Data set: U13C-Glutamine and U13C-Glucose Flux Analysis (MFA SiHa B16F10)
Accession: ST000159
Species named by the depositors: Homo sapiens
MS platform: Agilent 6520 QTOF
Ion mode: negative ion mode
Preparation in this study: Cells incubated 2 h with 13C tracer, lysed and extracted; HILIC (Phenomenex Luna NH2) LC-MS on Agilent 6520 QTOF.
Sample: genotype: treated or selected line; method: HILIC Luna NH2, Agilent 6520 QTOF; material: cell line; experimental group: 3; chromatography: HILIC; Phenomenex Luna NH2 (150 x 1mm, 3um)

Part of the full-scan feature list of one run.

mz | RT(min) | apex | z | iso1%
1041.040 | 32.32 | 1.3e3 | - | -
701.514 | 32.34 | 1.1e3 | - | -
293.890 | 32.35 | 1.4e3 | - | -
902.525 | 32.39 | 3.3e3 | - | -
272.101 | 32.39 | 1.1e3 | - | -
193.054 | 32.44 | 2.6e3 | - | -
194.932 | 32.45 | 2.4e3 | - | -
249.032 | 32.45 | 2.2e3 | - | -
903.527 | 32.45 | 2.1e3 | - | -
357.995 | 32.47 | 1.1e3 | - | -
334.144 | 32.49 | 1.1e3 | - | -
264.008 | 32.50 | 1.3e3 | - | -
600.512 | 32.54 | 1.6e3 | - | -
120.037 | 32.54 | 1.4e3 | - | -
820.590 | 32.54 | 1.2e3 | - | -
259.921 | 32.55 | 1.3e3 | - | -
702.527 | 32.57 | 1.3e3 | - | -
194.935 | 32.59 | 1.9e3 | - | -
306.080 | 32.59 | 1.2e3 | - | -
327.023 | 32.60 | 1.1e3 | - | -
325.031 | 32.64 | 2.2e3 | 1 | 25
194.904 | 32.64 | 1.5e3 | - | -
235.181 | 32.64 | 1.5e3 | - | -
820.582 | 32.65 | 1.2e3 | - | -
875.627 | 32.72 | 1.3e3 | - | -
261.059 | 32.74 | 1.1e3 | - | -
699.495 | 32.77 | 1.1e3 | - | -
465.159 | 32.80 | 1.6e3 | - | -
261.057 | 32.84 | 1.3e3 | - | -
194.931 | 32.87 | 2.3e3 | - | -
325.030 | 32.89 | 2.3e3 | 1 | 28
257.924 | 32.89 | 1.4e3 | - | -
874.626 | 33.00 | 2.2e3 | - | -
274.880 | 33.00 | 1.5e3 | - | -
294.889 | 33.02 | 1.2e3 | - | -
259.921 | 33.02 | 1.1e3 | - | -
234.923 | 33.09 | 1.3e3 | - | -
291.099 | 33.14 | 1.3e3 | - | -
294.887 | 33.15 | 1.1e3 | - | -
93.035 | 33.17 | 1.1e3 | - | -
